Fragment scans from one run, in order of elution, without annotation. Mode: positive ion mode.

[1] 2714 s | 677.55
    183.9918;100
    185.0104;27
    185.9900;12
    555.3908;3
    621.3337;3
    659.5195;14

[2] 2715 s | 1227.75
    307.2403;3
    309.2807;100
    324.3630;2
    353.1945;4
    376.4238;3
    386.2259;3
    487.3377;7
    489.4855;5
    518.4993;2
    537.5216;3
    538.6057;6
    669.8177;8
    698.5654;4
    700.6662;3
    715.6937;11
    797.1108;5
    858.5706;4
    862.6741;11
    877.6727;3
    902.9432;4
    903.7092;3
    906.7757;4
    971.6981;5
    1024.9263;9
    1027.7179;4
    1030.7830;6
    1065.2924;3
    1166.8995;4
    1173.9141;3
    1193.1367;7
    1197.5781;2
    1209.7477;14
    1210.7383;14

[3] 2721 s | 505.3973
    122.9111;2
    191.1585;2
    205.2331;4
    211.1333;12
    231.1746;3
    239.1828;4
    261.2714;9
    262.9107;3
    288.2874;2
    292.1074;5
    293.2480;2
    296.3581;4
    349.1893;13
    365.3037;11
    405.4908;4
    407.4925;2
    421.1747;15
    429.6913;9
    441.6840;4
    443.4413;3
    445.8632;4
    447.4766;6
    448.7148;7
    449.4120;18
    459.1943;3
    459.8834;12
    464.2060;5
    469.6695;17
    487.4897;100
    488.4739;6
    489.3854;10
    497.0426;62

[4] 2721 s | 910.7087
    241.8064;5
    274.0560;5
    283.0180;100
    284.0206;12
    339.8804;4
    371.0702;5
    408.4750;4
    427.4877;5
    552.6299;4
    632.0025;4
    650.5110;12
    656.5776;5
    836.9291;4
    842.4959;5

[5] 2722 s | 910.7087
    255.2891;2
    257.1414;2
    282.9890;31
    284.0042;10
    341.3376;2
    542.0247;2
    627.5755;3
    628.7538;8
    629.6731;11
    649.5820;18
    650.6867;71
    651.7200;100
    668.8227;3
    669.5621;3
    680.6939;2
    697.8165;3
    734.7239;4
    875.6440;5
    878.7985;2
    881.5291;2
    893.0063;4
    893.8596;3

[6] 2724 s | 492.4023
    437.2755;7
    448.3730;100
    474.5804;2
    475.5147;15

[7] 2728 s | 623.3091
    249.2053;3
    267.2293;41
    284.1747;2
    322.0064;24
    371.1071;2
    511.3957;2
    567.3038;22
    588.6031;2
    604.7729;7
    606.1575;100
    606.8492;3

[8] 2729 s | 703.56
    184.0716;100
    185.0447;24
    186.0934;9
    685.5552;12

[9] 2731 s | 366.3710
    95.0850;12
    97.0642;4
    97.1006;18
    100.0751;9
    107.0851;4
    109.1007;11
    111.0799;5
    111.1164;12
    114.0908;11
    121.1007;9
    123.1165;7
    125.0956;6
    125.1320;5
    128.1066;9
    135.1165;13
    137.1323;3
    139.1113;6
    142.1222;7
    149.1320;9
    153.1268;5
    156.1378;5
    163.1478;9
    170.1535;5
    177.1636;5
    184.1692;5
    191.1791;4
    198.1849;4
    212.2007;4
    219.2101;3
    226.2162;5
    240.2317;4
    254.2470;3
    296.2939;3
    331.3351;19
    349.3453;17
    366.3747;100

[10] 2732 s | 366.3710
    100.0996;2
    111.1473;3
    149.0693;2
    184.2119;3
    198.1806;3
    212.2214;7
    219.2673;2
    254.2373;8
    268.2574;8
    282.3111;8
    296.2491;6
    310.3398;6
    331.3571;51
    348.3355;6
    349.3461;100
    350.4257;3

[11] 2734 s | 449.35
    85.0967;30
    86.1070;12
    99.0813;20
    100.0749;11
    123.1455;4
    141.1584;74
    142.1528;60
    143.1288;15
    149.0176;4
    150.0779;3
    151.0958;3
    289.0842;36
    290.1498;95
    291.1405;100
    307.2068;4
    308.2494;13
    309.1940;19
    391.4639;5
    413.3483;3
    431.4750;19

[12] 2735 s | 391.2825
    113.1432;29
    149.0120;100
    167.0263;20
    261.0566;15
    279.1695;88
    333.3964;2
    335.2934;2
    373.3672;13

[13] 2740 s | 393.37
    95.0848;34
    97.1005;23
    109.1007;51
    111.1163;28
    113.0591;13
    123.1163;52
    125.1319;10
    137.0955;10
    137.1320;61
    141.0906;14
    151.1475;32
    155.1062;12
    163.1475;10
    165.1268;17
    165.1633;26
    179.1424;14
    179.1787;22
    183.1373;64
    189.1631;9
    193.1579;11
    193.1945;10
    197.1529;15
    207.1735;16
    221.1894;14
    225.1841;16
    235.2047;10
    239.2000;11
    249.2205;16
    263.2361;11
    267.2310;13
    291.2669;13
    309.2776;11
    357.3500;14
    375.3604;57
    376.2586;12
    393.3727;100

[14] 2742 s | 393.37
    85.0787;2
    109.0698;5
    111.1279;2
    123.1616;5
    137.0956;5
    151.0728;5
    155.1128;3
    165.1515;9
    169.1384;3
    179.1155;5
    183.1381;6
    193.1437;5
    197.1222;5
    207.1708;8
    211.1451;5
    221.1818;5
    225.1508;7
    235.2670;4
    239.2097;10
    249.2346;8
    253.1801;9
    263.2392;5
    267.2150;12
    273.3422;2
    277.2582;4
    281.2394;14
    291.2835;6
    295.2373;15
    305.3379;3
    309.2626;18
    323.2837;10
    337.3036;8
    347.4182;8
    357.4023;13
    375.3652;100
    376.2476;17

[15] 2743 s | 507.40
    323.3233;2
    363.2757;2
    448.4693;7
    449.5205;2
    451.3656;9
    462.4462;6
    471.5373;10
    477.3780;2
    489.4981;100
    490.5325;7

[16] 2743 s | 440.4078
    123.1164;2
    283.2623;15
    300.2887;18
    340.3198;75
    384.3458;3
    440.4084;100

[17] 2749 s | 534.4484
    137.1086;4
    199.2216;5
    215.2377;2
    227.2101;4
    255.2636;5
    298.3621;4
    300.2436;4
    329.3327;3
    365.0887;7
    367.4344;4
    392.3678;3
    404.3788;3
    422.5070;6
    423.3323;6
    430.6745;3
    432.6595;4
    442.3646;3
    446.4661;6
    447.4461;17
    450.6835;3
    457.2645;3
    471.3060;3
    474.4997;7
    476.5183;13
    477.4474;4
    478.3315;15
    479.2872;13
    480.5699;4
    488.6930;3
    491.5258;3
    492.5910;3
    498.6743;6
    502.3562;4
    516.4763;100
    517.3569;35
    518.3884;3

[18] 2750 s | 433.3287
    99.1231;17
    127.1275;57
    137.1626;2
    141.1057;73
    149.0221;31
    167.0818;3
    181.1505;2
    275.0891;100
    287.9962;4
    289.1460;85
    293.1713;20
    307.2237;20
    321.2469;3
    415.4519;22
    416.4198;4

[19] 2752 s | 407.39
    95.0911;4
    109.0800;4
    111.1167;4
    127.1511;3
    137.1288;8
    151.1494;9
    169.1348;8
    179.2099;8
    183.1496;8
    193.2344;8
    197.1538;11
    207.1743;8
    211.1429;14
    221.1579;7
    225.1846;19
    235.2530;6
    239.2252;21
    249.2896;6
    253.2228;16
    263.2773;5
    267.2202;24
    277.2154;4
    281.2507;22
    291.2350;4
    295.2114;23
    305.2968;4
    309.2834;15
    323.2767;23
    333.3510;7
    337.3612;14
    349.3359;3
    351.3454;15
    361.3825;18
    371.3675;8
    389.3834;100
    390.4473;6

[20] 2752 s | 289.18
    106.0856;100
    140.0425;25
    161.1308;23
    168.0286;23
    228.2028;40
    271.2355;29
    289.1778;100

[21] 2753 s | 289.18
    95.0687;6
    99.1093;5
    123.1484;9
    135.1131;27
    145.1608;11
    165.2063;3
    171.2039;25
    177.1870;13
    178.0867;3
    189.1993;8
    200.0258;6
    205.1871;36
    207.1400;6
    213.2353;4
    217.8626;5
    219.2030;5
    225.1461;3
    226.0453;12
    229.1717;38
    230.1127;5
    231.2918;11
    233.1590;16
    243.2572;17
    261.1983;36
    271.2249;100
    272.2212;26
    273.0456;3

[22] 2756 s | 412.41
    97.1029;3
    111.1498;3
    123.1415;7
    167.1765;9
    191.2207;3
    301.1874;6
    338.3867;10
    366.4268;7
    367.4406;3
    370.4568;7
    377.3560;64
    394.4682;100
    395.4064;33

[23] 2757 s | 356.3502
    95.0848;7
    97.1006;9
    135.1162;5
    213.8465;4
    257.7739;3
    286.0082;5
    294.3140;45
    296.3294;6
    300.3259;11
    303.3042;6
    308.3287;9
    310.3056;5
    310.3451;6
    326.3403;100
    328.3186;11
    338.3409;62

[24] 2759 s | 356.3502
    294.3359;4
    310.3066;9
    326.3731;13
    338.3815;34
    339.3512;100

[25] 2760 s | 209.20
    139.0957;6
    149.0074;89
    167.0247;49
    181.1281;2
    191.1049;100

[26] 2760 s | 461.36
    95.0849;4
    97.1007;3
    102.9839;8
    109.1009;3
    120.9948;51
    123.1154;4
    137.1313;3
    149.0227;100
    149.0594;5
    153.1232;2
    163.9368;3
    165.1268;3
    167.0332;10
    191.0730;5
    219.1010;6
    243.1794;3
    325.7119;2
    366.7673;2
    380.9363;2
    405.2787;3
    443.3828;4

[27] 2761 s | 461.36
    85.0698;26
    99.1314;22
    113.1130;2
    120.9944;13
    123.1248;3
    141.0746;34
    149.0100;15
    155.1719;29
    167.0461;16
    191.0648;18
    209.0844;15
    219.1659;3
    233.2004;3
    289.2805;33
    303.1390;25
    306.2556;3
    307.2194;100
    321.2191;75
    335.2982;3
    363.3634;3
    377.3897;3
    401.4154;2
    403.3522;4
    405.3454;10
    419.4173;2
    425.4151;5
    443.3605;39
    444.2779;7

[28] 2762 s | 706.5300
    184.0726;100
    185.0761;23
    186.0768;10
    706.5246;3

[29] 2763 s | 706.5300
    184.0418;100
    185.0422;27
    186.0409;11
    688.4999;4

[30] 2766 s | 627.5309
    203.1498;2
    269.3145;6
    314.3457;17
    339.2923;11
    341.3503;100
    343.3211;2
    395.3325;3
    571.4805;3
    609.5355;4

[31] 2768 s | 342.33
    282.3620;100
    324.3959;4

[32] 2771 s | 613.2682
    239.2112;36
    340.0030;18
    593.7512;2
    594.8331;6
    596.2009;100

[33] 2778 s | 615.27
    239.2196;28
    240.2262;6
    241.2931;6
    339.9965;5
    341.0953;5
    342.0198;11
    502.4607;3
    557.6035;2
    559.3806;4
    596.6566;12
    597.6329;32
    598.3069;100
    607.1094;8

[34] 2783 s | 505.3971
    163.2103;4
    193.2231;4
    195.0735;2
    227.0956;4
    289.3358;3
    291.3612;3
    296.2575;3
    305.3726;4
    323.1892;4
    349.1011;3
    351.4292;4
    359.6621;4
    379.4376;3
    389.3657;4
    420.4644;2
    421.4261;3
    435.2985;2
    443.4823;6
    445.5173;2
    447.5168;7
    449.2617;14
    450.4483;4
    458.5546;3
    459.5340;6
    469.6773;13
    487.5036;100
    488.6562;9

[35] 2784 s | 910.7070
    133.0858;3
    184.0724;4
    203.0517;3
    227.1993;9
    228.2043;3
    255.2305;9
    265.0048;3
    283.0179;100
    283.2631;12
    284.0210;15
    311.2934;7
    341.3045;5
    342.3083;3
    627.5317;3
    628.5359;9
    629.5464;2
    650.5195;15
    668.5200;2
    904.8466;2

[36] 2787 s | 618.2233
    299.1404;8
    308.2100;15
    341.1362;11
    353.1987;9
    359.1452;5
    361.2797;18
    362.2636;7
    381.3031;6
    449.5257;8
    499.3850;7
    505.3299;11
    506.5575;5
    513.5020;8
    518.4666;7
    541.6317;7
    543.1724;7
    557.7228;6
    558.5206;8
    559.4639;9
    560.5823;13
    561.4646;14
    562.5162;8
    568.7576;5
    571.6035;8
    572.7201;9
    573.4131;16
    580.1785;6
    581.5425;15
    582.6792;8
    583.5699;12
    589.6129;7
    598.9728;14
    599.6271;73
    600.5530;100
    601.4620;31
    609.1570;9

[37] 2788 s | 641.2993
    227.2312;3
    267.2657;17
    328.3834;5
    339.3378;4
    339.9940;8
    341.2106;3
    353.2426;3
    354.2827;3
    355.3432;4
    489.5406;3
    517.4394;14
    529.4113;11
    557.4414;2
    583.5115;4
    585.3739;100
    586.4915;3
    622.6669;7
    623.6959;32
    624.4388;33

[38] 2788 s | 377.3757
    95.0847;11
    97.0640;6
    97.1004;9
    107.0849;5
    109.1006;22
    111.0795;3
    111.1163;12
    121.1007;12
    123.1163;23
    125.0956;9
    125.1321;4
    135.1164;5
    137.1319;11
    139.1111;4
    139.1463;2
    149.1319;13
    151.1477;8
    153.1268;2
    163.1477;5
    165.1634;4
    167.1425;19
    177.1638;5
    179.1788;1
    181.1583;3
    191.1787;14
    195.1736;2
    205.1947;3
    209.1901;3
    289.2876;2
    293.1865;1
    294.1864;2
    319.3353;2
    333.3497;2
    358.3445;2
    359.3682;8
    377.3771;100

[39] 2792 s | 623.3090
    249.3050;3
    267.2525;51
    322.0348;27
    371.0392;3
    511.3421;4
    565.6805;3
    567.3546;35
    604.5880;3
    606.1925;100
    615.0404;3

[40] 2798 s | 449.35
    85.0916;32
    86.0838;16
    99.0893;25
    100.0754;11
    109.0202;3
    123.1397;6
    137.0812;3
    141.0924;92
    142.1243;71
    143.1454;17
    148.9955;8
    149.9757;6
    151.1431;6
    289.2196;44
    290.1477;87
    291.1297;100
    307.1035;9
    308.1769;30
    309.1913;38
    389.2733;2
    391.3714;13
    393.4612;3
    403.3133;3
    413.4990;5
    431.3518;45
    432.2860;2

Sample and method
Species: Homo sapiens
Instrument: LTQ Orbitrap Velos
Extract: MPLEx chloroform phase (lipids)
Treatment: icMERS-CoV infection
Method: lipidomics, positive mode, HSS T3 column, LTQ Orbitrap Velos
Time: 0 h
Material: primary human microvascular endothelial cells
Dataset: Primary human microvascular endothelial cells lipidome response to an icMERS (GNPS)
